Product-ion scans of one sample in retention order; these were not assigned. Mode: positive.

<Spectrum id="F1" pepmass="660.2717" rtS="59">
<mass_to_charge>88.041 97.027 115.042 133.051 152.057 200.129 210.113 218.138 228.120 246.133 247.136 264.145 342.149 378.175 396.186 523.728 596.252 642.267</mass_to_charge>
<y>4 8 8 9 6 17 4 7 9 100 20 10 3 9 6 3 4 6</y>
</Spectrum>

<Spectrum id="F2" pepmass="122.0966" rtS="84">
<mass_to_charge>77.040 79.054 80.053 81.939 91.056 95.052 96.995 99.948 102.046 103.055 104.058 105.044 105.069 106.073 109.942</mass_to_charge>
<y>54 59 5 3 8 17 9 4 3 66 13 19 100 22 2</y>
</Spectrum>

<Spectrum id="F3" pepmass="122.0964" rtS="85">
<mass_to_charge>77.010 77.039 78.043 78.986 79.054 80.056 80.981 83.057 91.054 93.057 95.049 102.051 103.054 104.056 105.044 105.070 106.072 120.081</mass_to_charge>
<y>2 34 4 2 37 5 2 2 2 3 7 2 62 8 10 100 6 2</y>
</Spectrum>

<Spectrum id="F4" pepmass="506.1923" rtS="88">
<mass_to_charge>86.060 113.069 114.073 130.087 143.082 152.056 159.080 171.074 205.083 226.124 242.112 258.976 281.020 300.116 318.130 319.133 437.224 488.221</mass_to_charge>
<y>27 13 12 11 26 15 11 32 14 11 31 14 12 12 100 23 10 13</y>
</Spectrum>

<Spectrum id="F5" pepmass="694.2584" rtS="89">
<mass_to_charge>100.075 115.040 127.090 152.064 170.107 178.085 201.998 235.123 244.094 262.112 280.120 281.120 287.074 342.175 412.166 471.685 597.020 614.295</mass_to_charge>
<y>8 6 8 8 6 11 7 9 6 26 100 18 6 6 10 6 7 7</y>
</Spectrum>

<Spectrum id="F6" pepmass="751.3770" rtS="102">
<mass_to_charge>147.112 168.101 244.154 301.187 380.155 396.173 428.145 469.269 482.950 513.031 525.007 532.121 536.329 573.007 638.247 674.242 705.212 751.374</mass_to_charge>
<y>12 14 13 26 29 14 13 16 17 15 14 13 14 14 12 14 12 100</y>
</Spectrum>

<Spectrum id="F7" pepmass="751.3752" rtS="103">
<mass_to_charge>152.056 226.086 245.173 283.100 285.145 311.200 318.985 356.897 376.153 380.158 451.187 469.282 470.279 537.198 567.547 684.052 730.817 751.367</mass_to_charge>
<y>8 15 12 14 8 8 8 32 8 15 14 15 11 11 8 12 9 100</y>
</Spectrum>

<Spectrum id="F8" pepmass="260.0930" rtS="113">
<mass_to_charge>84.080 86.096 91.056 93.067 94.074 103.060 106.075 121.065 140.035 158.095 164.068 170.061 190.107 210.845 216.037 222.114 245.128 256.142</mass_to_charge>
<y>4 11 6 10 4 5 4 100 5 8 6 5 4 5 5 4 4 4</y>
</Spectrum>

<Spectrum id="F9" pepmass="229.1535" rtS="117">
<mass_to_charge>85.043 85.084 86.096 87.098 97.973 105.936 110.095 113.108 113.963 116.070 120.076 128.946 130.942 136.929 136.953 168.065 211.110 223.084</mass_to_charge>
<y>7 8 45 14 12 9 7 7 8 100 8 12 8 7 9 8 9 8</y>
</Spectrum>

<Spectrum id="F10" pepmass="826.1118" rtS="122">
<mass_to_charge>146.058 152.052 170.094 187.108 188.072 189.076 205.096 206.098 360.056 520.131 523.711 531.204 539.999 543.051 572.383 622.029 623.035 752.785</mass_to_charge>
<y>3 2 2 2 33 8 13 6 2 2 2 2 4 2 3 100 6 2</y>
</Spectrum>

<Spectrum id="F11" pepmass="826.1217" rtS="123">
<mass_to_charge>79.962 188.071 189.075 205.096 206.099 249.058 437.034 496.224 539.982 558.019 560.056 584.152 622.029 623.034 624.040 625.103 626.161 652.221</mass_to_charge>
<y>3 51 6 25 4 2 2 2 2 3 2 2 100 18 2 2 2 2</y>
</Spectrum>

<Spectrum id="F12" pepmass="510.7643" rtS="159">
<mass_to_charge>84.080 86.095 101.073 120.081 129.101 146.060 183.152 188.071 189.080 205.091 209.129 215.140 226.120 268.135 318.198 374.210 389.082 450.187</mass_to_charge>
<y>16 27 15 15 16 15 19 100 18 25 24 15 23 18 15 15 15 15</y>
</Spectrum>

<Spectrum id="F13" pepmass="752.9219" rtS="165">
<mass_to_charge>213.158 215.141 216.143 217.130 226.121 227.098 245.127 316.183 344.181 387.246 453.244 522.266 540.272 588.322 635.343 639.338 653.355 654.366</mass_to_charge>
<y>24 100 28 17 52 24 24 19 70 17 29 19 22 31 26 17 31 18</y>
</Spectrum>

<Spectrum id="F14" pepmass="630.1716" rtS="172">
<mass_to_charge>85.029 120.083 129.053 153.020 303.087 304.090 325.072 331.100 377.055 419.062 476.112 477.116 483.116 484.123 487.128 503.088 521.095 571.562</mass_to_charge>
<y>13 14 12 7 100 15 22 63 11 7 30 7 17 7 7 6 12 6</y>
</Spectrum>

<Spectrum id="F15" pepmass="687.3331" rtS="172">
<mass_to_charge>132.098 195.077 212.102 217.082 229.156 230.116 230.156 288.120 303.125 385.192 440.253 525.215 534.223 602.262 633.176 634.188 647.307 667.154</mass_to_charge>
<y>8 10 10 26 100 7 13 18 7 11 18 9 17 7 13 7 11 15</y>
</Spectrum>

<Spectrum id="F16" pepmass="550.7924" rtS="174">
<mass_to_charge>115.084 136.074 183.149 213.086 227.124 230.115 231.125 235.144 245.126 252.136 263.137 299.206 322.186 337.225 338.217 365.214 366.220 435.278</mass_to_charge>
<y>17 27 30 34 19 100 20 19 16 32 29 16 25 92 26 43 20 26</y>
</Spectrum>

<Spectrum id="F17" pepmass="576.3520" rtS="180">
<mass_to_charge>86.094 115.051 169.138 205.097 211.144 231.169 302.148 303.154 340.051 376.248 380.972 390.729 404.734 405.224 410.248 445.739 483.498 574.213</mass_to_charge>
<y>33 15 25 23 19 39 100 24 15 16 18 20 32 20 15 15 18 28</y>
</Spectrum>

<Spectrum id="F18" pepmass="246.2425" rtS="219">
<mass_to_charge>88.077 99.078 102.090 103.095 106.086 132.884 158.928 164.100 185.212 198.103 200.109 200.955 205.065 207.941 215.026 228.235 243.986 246.244</mass_to_charge>
<y>32 5 12 6 16 7 5 5 7 7 7 8 6 5 6 35 6 100</y>
</Spectrum>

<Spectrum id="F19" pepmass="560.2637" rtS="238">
<mass_to_charge>84.042 154.941 189.167 254.158 268.136 288.200 337.246 340.252 356.133 444.265 506.240 522.228 524.258 524.816 542.458 554.239 558.232 560.264</mass_to_charge>
<y>1 1 1 1 1 1 1 1 1 1 1 1 1 1 1 3 1 100</y>
</Spectrum>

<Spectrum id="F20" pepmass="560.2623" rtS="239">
<mass_to_charge>123.044 155.115 214.941 217.100 277.108 337.251 353.098 432.981 436.732 439.141 463.512 506.245 524.243 525.240 539.228 557.240 558.248 560.261</mass_to_charge>
<y>1 1 1 1 1 2 1 2 1 1 1 1 2 2 1 2 5 100</y>
</Spectrum>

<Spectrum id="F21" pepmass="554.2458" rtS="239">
<mass_to_charge>142.950 158.110 254.166 284.055 335.227 401.262 437.718 484.252 500.214 502.790 518.215 519.233 536.236 537.233 538.234 539.243 551.334 554.243</mass_to_charge>
<y>3 2 3 2 2 1 2 3 4 1 3 2 11 7 2 2 1 100</y>
</Spectrum>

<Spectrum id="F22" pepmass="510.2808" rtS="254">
<mass_to_charge>105.069 156.138 204.986 246.131 271.118 285.063 318.851 341.011 345.090 390.201 429.243 456.264 474.267 489.261 490.264 492.262 493.257 510.282</mass_to_charge>
<y>3 4 4 3 3 2 2 3 4 3 3 2 10 2 4 3 3 100</y>
</Spectrum>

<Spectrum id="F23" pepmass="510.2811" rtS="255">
<mass_to_charge>90.980 97.032 99.987 120.003 185.161 213.158 242.077 257.092 288.858 352.154 410.241 417.246 420.045 471.183 478.233 486.244 492.283 510.281</mass_to_charge>
<y>3 4 3 3 3 3 4 5 3 5 3 3 4 3 3 3 5 100</y>
</Spectrum>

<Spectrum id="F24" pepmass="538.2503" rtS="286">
<mass_to_charge>132.106 157.029 188.918 200.955 218.947 225.162 257.100 262.986 282.898 346.094 394.864 502.229 503.244 506.228 520.192 520.253 521.243 538.251</mass_to_charge>
<y>8 5 5 14 9 7 5 6 7 5 7 14 9 7 4 14 10 100</y>
</Spectrum>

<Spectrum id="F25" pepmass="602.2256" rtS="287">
<mass_to_charge>84.050 175.117 208.925 300.889 339.181 366.952 389.246 430.244 447.288 512.856 518.131 544.263 545.271 546.265 552.153 565.569 577.222 577.348</mass_to_charge>
<y>11 13 9 10 11 13 14 13 11 12 14 100 52 14 11 14 10 11</y>
</Spectrum>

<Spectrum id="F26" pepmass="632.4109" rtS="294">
<mass_to_charge>337.254 338.260 355.263 356.268 357.270 373.272 374.276 410.257 410.757 419.761 431.275 432.275 447.243 448.244 465.252 466.255 483.262 484.273</mass_to_charge>
<y>5 2 100 28 3 25 4 3 3 2 22 3 23 4 28 9 6 2</y>
</Spectrum>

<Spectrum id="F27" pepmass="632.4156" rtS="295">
<mass_to_charge>225.113 247.169 355.263 356.270 373.273 374.280 410.257 429.783 431.283 432.280 433.280 447.242 448.245 465.253 466.257 483.262 614.890 623.923</mass_to_charge>
<y>5 6 100 27 40 10 7 5 36 11 6 11 9 35 14 7 5 5</y>
</Spectrum>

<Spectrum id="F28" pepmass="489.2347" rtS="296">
<mass_to_charge>80.948 161.128 167.013 179.038 336.253 393.209 411.239 429.234 431.277 432.282 433.245 447.239 453.255 454.256 465.254 466.257 483.257 489.242</mass_to_charge>
<y>42 6 7 14 7 7 11 13 100 13 10 30 40 16 72 13 7 16</y>
</Spectrum>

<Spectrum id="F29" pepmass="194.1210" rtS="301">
<mass_to_charge>81.044 95.046 105.068 107.048 118.949 133.929 134.943 135.007 135.042 136.045 137.064 148.038 150.050 150.092 150.137 169.017 175.031 194.119</mass_to_charge>
<y>7 6 7 48 6 6 7 6 100 9 17 9 6 10 6 6 6 11</y>
</Spectrum>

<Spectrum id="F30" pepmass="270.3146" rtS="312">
<mass_to_charge>85.099 102.129 120.942 171.118 172.113 176.112 184.206 186.224 209.207 255.131 270.313</mass_to_charge>
<y>15 12 6 7 5 6 4 31 5 4 100</y>
</Spectrum>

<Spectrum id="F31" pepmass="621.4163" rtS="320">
<mass_to_charge>245.953 331.950 351.956 353.953 391.974 393.972 413.978 414.957 415.965 416.950 455.980 457.986 476.001 477.987 540.004 541.010 558.020 621.423</mass_to_charge>
<y>16 15 24 12 14 27 17 14 19 12 30 16 28 41 100 16 38 34</y>
</Spectrum>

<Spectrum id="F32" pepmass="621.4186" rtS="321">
<mass_to_charge>161.024 262.926 265.895 289.938 351.955 392.994 393.981 413.977 415.973 435.995 449.191 455.991 475.995 477.987 540.002 540.998 558.018 621.411</mass_to_charge>
<y>9 10 12 23 13 11 12 18 10 11 10 14 24 23 100 11 42 33</y>
</Spectrum>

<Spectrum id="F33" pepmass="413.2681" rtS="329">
<mass_to_charge>80.948 119.088 123.082 132.987 177.080 201.013 232.015 259.011 262.012 264.933 272.119 286.991 294.136 307.158 357.136 410.294 413.269</mass_to_charge>
<y>14 7 7 7 8 6 9 10 10 7 6 7 6 7 7 7 100</y>
</Spectrum>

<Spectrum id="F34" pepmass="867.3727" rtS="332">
<mass_to_charge>136.076 185.163 191.112 265.148 278.892 325.186 412.271 437.190 438.193 453.168 454.170 455.168 576.289 667.768 761.027 787.434 841.951 862.456</mass_to_charge>
<y>3 2 2 2 2 3 2 7 3 100 33 11 2 2 2 2 2 2</y>
</Spectrum>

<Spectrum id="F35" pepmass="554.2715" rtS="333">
<mass_to_charge>120.082 140.068 140.097 141.074 155.853 226.117 229.985 294.880 305.064 337.144 389.161 400.218 428.858 437.197 438.191 458.205 511.110 512.124</mass_to_charge>
<y>9 100 6 12 8 6 7 7 7 8 8 7 8 21 10 7 13 7</y>
</Spectrum>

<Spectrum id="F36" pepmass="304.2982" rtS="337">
<mass_to_charge>91.054 96.084 117.058 132.006 133.098 147.122 155.000 176.889 186.909 194.906 202.878 206.152 212.236 222.898 258.922 302.213 304.298</mass_to_charge>
<y>100 7 8 10 6 7 5 6 6 5 7 6 49 5 6 7 27</y>
</Spectrum>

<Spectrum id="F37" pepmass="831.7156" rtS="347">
<mass_to_charge>105.069 126.088 129.103 176.069 184.073 185.073 204.084 209.078 217.905 245.950 289.930 310.882 446.852 480.837 613.330 650.954 750.379 827.516</mass_to_charge>
<y>10 10 21 11 100 16 9 10 10 10 9 9 11 10 13 10 11 10</y>
</Spectrum>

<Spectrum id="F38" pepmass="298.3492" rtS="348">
<mass_to_charge>80.947 84.958 95.084 126.018 160.017 162.998 186.222 192.945 201.041 263.117 298.348</mass_to_charge>
<y>7 15 7 11 9 8 54 7 5 9 100</y>
</Spectrum>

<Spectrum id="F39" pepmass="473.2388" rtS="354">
<mass_to_charge>80.948 83.062 84.043 307.105 395.221 413.236 415.283 416.284 422.740 431.248 437.272 438.268 439.265 449.255 450.268 453.107 468.277 470.396</mass_to_charge>
<y>47 7 6 8 5 14 100 8 5 24 22 20 5 17 6 6 5 7</y>
</Spectrum>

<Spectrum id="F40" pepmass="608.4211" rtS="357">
<mass_to_charge>121.099 163.153 221.150 247.170 261.182 339.267 357.279 358.283 359.286 412.273 413.242 421.279 431.246 432.248 449.256 450.259 467.267 468.267</mass_to_charge>
<y>3 3 3 3 4 3 100 25 6 5 3 5 17 10 27 4 13 3</y>
</Spectrum>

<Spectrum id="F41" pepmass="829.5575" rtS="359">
<mass_to_charge>184.072 357.273 415.282 416.287 433.291 435.240 437.194 437.264 437.675 438.190 438.266 439.273 455.273 757.525 786.245 825.559 827.522 829.559</mass_to_charge>
<y>15 2 8 4 3 3 50 100 2 12 23 5 3 5 3 6 2 36</y>
</Spectrum>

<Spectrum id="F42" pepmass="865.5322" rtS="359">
<mass_to_charge>80.947 82.943 357.268 362.197 437.265 438.262 447.165 471.228 473.238 474.247 475.235 477.254 547.248 554.333 601.208 785.885 850.475 862.257</mass_to_charge>
<y>6 4 3 3 34 6 2 4 100 25 25 4 4 5 3 3 3 3</y>
</Spectrum>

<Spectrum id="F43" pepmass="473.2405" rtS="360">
<mass_to_charge>80.947 82.945 113.000 261.128 307.115 357.280 389.004 398.276 413.251 414.234 415.281 416.287 431.255 437.264 438.274 439.215 449.247 467.285</mass_to_charge>
<y>100 16 9 10 12 12 7 9 8 8 76 21 13 15 29 8 19 8</y>
</Spectrum>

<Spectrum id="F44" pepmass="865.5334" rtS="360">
<mass_to_charge>80.948 82.946 90.980 185.165 281.034 415.286 416.290 437.263 438.268 456.268 473.241 474.243 475.239 476.237 557.175 823.532 845.529 861.787</mass_to_charge>
<y>17 5 3 3 4 4 4 19 6 3 100 32 33 18 3 5 3 3</y>
</Spectrum>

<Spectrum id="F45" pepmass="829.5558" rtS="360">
<mass_to_charge>135.077 184.071 226.954 415.281 416.286 432.963 435.250 437.191 437.262 438.187 438.271 439.266 456.297 468.271 529.220 594.394 757.519 829.549</mass_to_charge>
<y>2 13 2 15 3 2 3 20 100 6 26 4 4 3 2 2 3 5</y>
</Spectrum>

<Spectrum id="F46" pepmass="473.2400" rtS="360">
<mass_to_charge>80.948 82.945 184.989 251.042 307.107 413.231 415.280 416.279 417.250 431.249 432.252 433.193 433.301 437.262 438.272 449.247 449.277 467.279</mass_to_charge>
<y>100 21 6 7 8 10 56 18 7 24 8 6 14 34 14 9 8 9</y>
</Spectrum>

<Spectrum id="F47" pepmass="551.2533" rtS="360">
<mass_to_charge>107.085 157.081 174.856 345.200 382.671 415.275 415.311 431.245 437.262 437.363 438.273 439.276 455.278 487.172 494.173 505.241 506.252 510.228</mass_to_charge>
<y>5 5 5 6 5 12 5 5 100 7 20 6 6 6 5 6 5 6</y>
</Spectrum>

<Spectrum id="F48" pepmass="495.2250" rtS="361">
<mass_to_charge>90.976 125.003 140.071 158.962 223.091 349.162 361.181 400.988 401.242 413.257 414.251 435.198 437.265 438.266 449.260 455.280 493.205 495.232</mass_to_charge>
<y>10 7 8 6 10 8 7 7 14 9 8 12 100 29 7 7 8 25</y>
</Spectrum>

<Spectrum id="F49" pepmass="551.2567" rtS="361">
<mass_to_charge>140.071 157.081 236.888 245.086 323.087 323.872 357.285 385.079 416.297 437.265 437.445 438.266 439.276 453.195 454.997 455.282 505.255 508.215</mass_to_charge>
<y>5 6 7 5 9 6 9 5 9 100 5 63 12 6 8 6 10 6</y>
</Spectrum>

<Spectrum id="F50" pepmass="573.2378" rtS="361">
<mass_to_charge>144.930 173.021 286.989 287.045 351.233 391.160 415.280 431.252 437.261 438.266 450.255 455.278 494.275 505.246 507.264 516.226 531.152 535.199</mass_to_charge>
<y>8 9 12 9 13 10 21 18 100 34 15 9 10 12 10 8 14 9</y>
</Spectrum>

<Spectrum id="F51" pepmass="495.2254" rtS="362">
<mass_to_charge>90.977 108.091 128.958 223.166 235.166 249.984 275.199 321.144 358.291 361.182 362.098 379.244 395.251 429.211 433.259 437.266 438.269 462.316</mass_to_charge>
<y>27 13 9 9 7 8 7 9 9 8 6 7 13 7 11 100 16 7</y>
</Spectrum>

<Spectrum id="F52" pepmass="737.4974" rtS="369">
<mass_to_charge>80.946 90.977 128.953 152.056 158.963 174.951 184.074 185.078 213.129 222.943 265.002 286.870 302.901 352.891 430.966 484.801 620.592 735.579</mass_to_charge>
<y>10 22 17 10 12 11 100 15 11 11 13 11 10 13 13 16 10 10</y>
</Spectrum>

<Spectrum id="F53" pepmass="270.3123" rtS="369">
<mass_to_charge>174.094 183.104 186.221 220.039 223.137 245.090 250.891</mass_to_charge>
<y>76 60 48 74 100 44 42</y>
</Spectrum>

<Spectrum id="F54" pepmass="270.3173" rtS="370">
<mass_to_charge>93.071 102.130 184.206 186.221 187.233 206.904 206.927 252.154 254.241 270.316</mass_to_charge>
<y>5 4 5 39 5 6 7 4 7 100</y>
</Spectrum>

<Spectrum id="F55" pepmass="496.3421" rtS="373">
<mass_to_charge>83.057 86.099 90.978 98.987 104.106 158.966 162.998 163.078 163.104 180.929 180.958 184.074 184.889 321.097 361.323 438.265 478.329 496.347</mass_to_charge>
<y>3 26 7 3 40 6 4 3 3 3 3 100 3 5 4 4 4 7</y>
</Spectrum>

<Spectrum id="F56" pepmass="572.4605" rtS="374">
<mass_to_charge>184.881 224.870 238.942 254.899 258.247 317.208 322.858 352.956 362.833 370.828 415.279 417.283 437.258 513.224 516.469 569.309 570.452 572.467</mass_to_charge>
<y>6 4 7 7 6 7 9 5 5 6 6 6 10 6 4 12 5 100</y>
</Spectrum>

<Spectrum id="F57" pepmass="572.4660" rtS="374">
<mass_to_charge>83.086 86.095 90.977 123.067 128.952 138.053 148.952 162.009 186.910 242.845 249.175 264.267 289.064 432.253 436.222 438.199 570.459 572.474</mass_to_charge>
<y>9 9 15 12 15 7 7 8 8 8 7 8 8 10 12 7 21 100</y>
</Spectrum>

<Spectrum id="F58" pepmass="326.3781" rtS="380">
<mass_to_charge>125.068 159.043 184.883 186.219 187.003 261.154 283.106 322.746 326.380</mass_to_charge>
<y>4 4 4 23 4 4 6 4 100</y>
</Spectrum>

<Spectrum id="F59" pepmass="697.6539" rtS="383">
<mass_to_charge>138.055 184.073 218.914 226.955 264.279 294.949 325.024 336.924 360.321 361.323 404.899 442.309 466.727 486.958 531.304 541.255 653.006 680.406</mass_to_charge>
<y>11 10 10 28 23 14 11 19 100 19 11 9 10 10 14 11 12 11</y>
</Spectrum>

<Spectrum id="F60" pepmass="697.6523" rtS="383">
<mass_to_charge>90.977 158.961 200.947 226.953 246.131 264.278 280.915 360.324 361.199 361.328 364.990 386.179 415.106 422.895 485.002 518.741 545.161 561.832</mass_to_charge>
<y>11 11 8 9 6 7 6 100 7 31 7 7 10 10 7 8 7 8</y>
</Spectrum>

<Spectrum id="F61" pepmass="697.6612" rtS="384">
<mass_to_charge>158.961 164.928 216.940 218.919 222.883 226.952 228.148 243.182 265.044 303.901 323.160 354.858 360.323 361.331 438.187 470.742 591.049 686.922</mass_to_charge>
<y>7 4 4 6 4 16 6 4 5 4 4 4 100 25 4 4 5 5</y>
</Spectrum>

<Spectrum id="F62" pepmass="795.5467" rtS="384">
<mass_to_charge>86.096 158.963 168.070 184.073 197.043 204.084 213.051 226.020 226.950 264.932 281.023 283.288 456.858 458.904 528.042 703.866 729.005 795.545</mass_to_charge>
<y>10 14 10 27 11 20 11 11 30 24 14 11 11 15 11 15 17 100</y>
</Spectrum>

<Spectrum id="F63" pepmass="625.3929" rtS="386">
<mass_to_charge>157.140 185.950 186.966 242.849 288.938 290.925 393.971 415.975 455.803 455.986 475.990 477.986 540.007 558.020 559.356 622.029 623.027 625.394</mass_to_charge>
<y>4 5 3 3 3 8 7 6 3 5 9 6 16 3 3 100 25 24</y>
</Spectrum>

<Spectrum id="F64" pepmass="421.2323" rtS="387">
<mass_to_charge>80.949 83.057 133.100 141.086 146.982 147.984 158.967 164.990 174.064 184.070 184.891 221.003 221.054 306.178 321.145 322.162 419.182 421.235</mass_to_charge>
<y>7 8 7 7 68 13 7 14 9 13 11 7 19 8 65 10 100 98</y>
</Spectrum>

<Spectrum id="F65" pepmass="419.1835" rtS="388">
<mass_to_charge>90.977 93.068 125.001 141.087 146.981 164.991 194.006 197.140 216.926 221.044 273.164 303.055 321.142 361.249 374.881 419.184</mass_to_charge>
<y>7 8 7 7 14 14 10 9 11 6 8 5 15 7 7 100</y>
</Spectrum>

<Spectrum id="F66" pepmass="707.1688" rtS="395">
<mass_to_charge>90.978 159.084 184.073 184.883 186.075 189.019 204.013 226.952 243.099 294.112 295.164 306.913 326.901 356.067 366.150 437.106 664.948 707.166</mass_to_charge>
<y>12 15 63 12 14 15 14 25 13 18 15 12 14 15 13 15 15 100</y>
</Spectrum>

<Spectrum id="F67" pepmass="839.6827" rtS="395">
<mass_to_charge>80.951 90.979 158.961 184.072 300.940 362.852 362.930 430.913 654.614 656.592 657.596 776.582 778.609 779.622 780.588 781.590 782.635 837.684</mass_to_charge>
<y>10 17 16 100 10 17 11 20 65 47 10 11 35 16 34 20 13 20</y>
</Spectrum>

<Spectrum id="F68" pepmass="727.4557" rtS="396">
<mass_to_charge>91.038 116.072 146.977 158.960 164.989 182.015 184.076 200.954 250.901 320.858 362.142 412.282 455.769 456.232 459.885 593.048 605.592 727.461</mass_to_charge>
<y>7 7 6 8 7 8 100 8 6 14 7 6 8 8 9 6 11 69</y>
</Spectrum>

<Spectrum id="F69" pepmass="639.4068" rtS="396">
<mass_to_charge>95.084 123.113 142.063 184.890 205.047 254.869 264.267 265.250 270.100 283.272 287.148 311.304 341.265 363.844 375.142 437.265 553.288 639.407</mass_to_charge>
<y>6 6 7 5 6 8 18 6 6 7 7 7 7 6 6 9 7 100</y>
</Spectrum>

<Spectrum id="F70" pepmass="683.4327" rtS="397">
<mass_to_charge>204.082 214.101 226.939 264.264 265.271 284.928 292.300 297.293 328.281 346.795 352.802 355.061 355.268 448.857 488.273 599.878 613.348 683.430</mass_to_charge>
<y>9 9 8 23 9 8 14 9 8 8 9 9 8 9 8 8 11 100</y>
</Spectrum>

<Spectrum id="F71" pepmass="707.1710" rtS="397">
<mass_to_charge>85.100 90.977 125.026 158.960 184.074 185.080 185.901 226.949 228.956 247.138 294.876 310.317 344.133 358.065 370.133 565.561 566.552 707.169</mass_to_charge>
<y>12 9 9 5 50 5 6 8 6 5 6 5 6 5 9 6 5 100</y>
</Spectrum>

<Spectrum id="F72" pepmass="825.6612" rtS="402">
<mass_to_charge>86.095 184.073 185.073 226.950 377.243 430.916 488.876 640.598 641.597 642.588 643.594 758.552 764.584 765.597 766.580 767.575 769.575 823.665</mass_to_charge>
<y>3 100 3 4 3 4 2 4 10 4 8 3 9 3 15 8 3 5</y>
</Spectrum>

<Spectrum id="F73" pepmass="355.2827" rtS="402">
<mass_to_charge>80.982 105.072 115.062 125.022 133.068 149.075 175.142 177.125 179.070 184.072 184.889 187.097 199.036 244.841 295.253 299.204 324.320 355.279</mass_to_charge>
<y>10 8 14 8 11 8 9 9 10 11 19 11 13 11 8 10 8 100</y>
</Spectrum>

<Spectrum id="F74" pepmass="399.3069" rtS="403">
<mass_to_charge>80.950 86.098 121.065 124.997 136.062 184.073 226.176 264.268 329.181 397.296 399.305</mass_to_charge>
<y>10 7 11 7 9 28 11 35 9 8 100</y>
</Spectrum>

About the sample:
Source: Cutibacterium acnes
Mass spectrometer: maXis
Time: 72 h anaerobic incubation
Medium: fecal culture medium with bile salts
Method: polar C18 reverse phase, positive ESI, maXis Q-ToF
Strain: Propionibacterium acnes HL110PA3
Extract: methanol
Material: bacterial culture
Dataset: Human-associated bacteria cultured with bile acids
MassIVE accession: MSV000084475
